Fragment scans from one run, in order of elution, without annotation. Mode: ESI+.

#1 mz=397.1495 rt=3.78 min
strong (>30%): 213.091 227.107 241.122 269.118 287.128 315.123 333.099 333.135 361.131 379.145

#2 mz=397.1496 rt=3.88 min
strong (>30%): 215.107 227.107 269.118 273.113 287.129 315.123 333.135 351.147 361.130 379.144

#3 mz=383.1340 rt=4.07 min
strong (>30%): 259.096 273.113 301.108 301.144 319.119 337.131 347.113 365.127 365.166 383.136

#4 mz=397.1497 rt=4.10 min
strong (>30%): 255.102 269.117 273.113 287.128 315.124 333.134 351.147 361.130 379.142 397.154

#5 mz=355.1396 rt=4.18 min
strong (>30%): 89.060 117.055 203.107 231.101 245.117 273.113 291.124 319.119 337.132 355.142

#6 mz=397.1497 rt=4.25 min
strong (>30%): 227.107 269.118 273.113 287.129 315.123 333.134 351.146 361.130 379.141 397.154

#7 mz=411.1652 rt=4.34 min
strong (>30%): 269.117 273.112 287.128 301.108 301.144 329.139 347.113 347.151 375.145 393.162

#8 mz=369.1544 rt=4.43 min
strong (>30%): 99.044 117.055 231.101 245.117 259.133 273.113 287.128 305.139 333.134 351.147

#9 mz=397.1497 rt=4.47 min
strong (>30%): 227.107 273.113 287.128 301.108 315.123 333.134 351.146 361.129 379.142 397.153

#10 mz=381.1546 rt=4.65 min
strong (>30%): 215.107 257.118 271.133 299.128 317.140 335.150 345.134 349.138 363.147 381.159

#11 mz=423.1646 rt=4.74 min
strong (>30%): 95.049 299.128 313.144 327.123 341.139 359.150 377.167 387.143 405.158 423.168

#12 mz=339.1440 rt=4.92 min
strong (>30%): 187.112 215.107 229.122 261.149 275.128 293.139 303.123 303.159 321.138 339.148

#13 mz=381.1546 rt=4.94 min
strong (>30%): 229.122 257.118 271.134 299.129 317.139 335.150 345.134 349.137 363.146 381.158

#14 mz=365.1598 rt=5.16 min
strong (>30%): 241.122 255.138 259.107 283.133 301.145 319.155 329.139 333.144 347.151 365.163

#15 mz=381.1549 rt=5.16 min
strong (>30%): 257.118 271.134 317.139 331.126 335.150 345.133 349.095 349.139 363.146 381.157

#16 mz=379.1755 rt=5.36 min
strong (>30%): 241.122 287.129 297.149 315.124 315.160 333.133 343.155 361.129 361.167 379.179

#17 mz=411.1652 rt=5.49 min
strong (>30%): 177.005 269.118 287.128 301.144 315.123 329.139 333.134 347.150 375.144 393.151

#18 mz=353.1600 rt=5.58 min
strong (>30%): 229.122 243.138 271.133 275.129 289.144 307.155 317.139 321.144 335.150 353.162

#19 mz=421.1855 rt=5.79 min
strong (>30%): 343.155 357.171 385.163 403.179 421.189
medium (5-30%): 109.065 119.086 297.149 311.164 339.159

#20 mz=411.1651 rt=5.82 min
strong (>30%): 227.107 241.123 287.128 301.144 315.123 329.139 333.134 347.149 375.144 393.149

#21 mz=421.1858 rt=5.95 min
strong (>30%): 297.149 339.159 357.177 385.165 403.179 421.189
medium (5-30%): 107.086 109.065 375.184 389.169

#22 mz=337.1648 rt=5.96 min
strong (>30%): 171.117 217.122 231.138 245.154 259.133 273.149 291.159 301.144 319.156 337.167

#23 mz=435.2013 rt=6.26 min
strong (>30%): 95.049 107.086 109.065 119.086 157.101 353.175 371.188 399.182 417.197 435.206

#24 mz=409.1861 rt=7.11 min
strong (>30%): 107.085 109.065 145.101 157.101 285.149 313.144 331.154 345.170 391.172 409.183

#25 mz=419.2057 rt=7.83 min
strong (>30%): 419.210
medium (5-30%): 93.070 105.070 107.086 109.065 133.101 135.081 145.101 355.191 401.193

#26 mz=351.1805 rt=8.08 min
strong (>30%): 145.101 171.117 231.138 273.148 287.164 315.158 319.153 333.169 351.178
medium (5-30%): 245.154

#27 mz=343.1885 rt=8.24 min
strong (>30%): 83.086 95.086 98.984 101.096 105.070 107.086 143.010 173.096 243.100 325.180

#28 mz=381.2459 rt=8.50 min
strong (>30%): 381.246
medium (5-30%): 81.070 93.070 95.086 105.070 107.086 119.086 121.101 133.101 177.127

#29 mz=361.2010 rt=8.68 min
strong (>30%): 343.190 361.199
medium (5-30%): 81.070 95.086 107.086 133.101 145.101 269.153 315.195 329.173

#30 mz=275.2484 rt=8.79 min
strong (>30%): 275.248
weak (<5%): 95.086 119.086 121.101 133.101 174.055 215.107 215.143 257.154 258.222

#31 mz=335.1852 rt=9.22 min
strong (>30%): 95.086 107.086 119.086 121.101 145.101 159.117 275.165 303.160 317.176 317.212

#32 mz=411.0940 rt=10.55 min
strong (>30%): 411.095
medium (5-30%): 81.070 93.070 95.086 107.086 109.101 119.086 121.101 133.101 393.285

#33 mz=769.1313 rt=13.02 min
strong (>30%): 728.487 769.132
medium (5-30%): 727.482
weak (<5%): 111.044 188.046

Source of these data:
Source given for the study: environmental samples
Instrument: Q Exactive
Sample: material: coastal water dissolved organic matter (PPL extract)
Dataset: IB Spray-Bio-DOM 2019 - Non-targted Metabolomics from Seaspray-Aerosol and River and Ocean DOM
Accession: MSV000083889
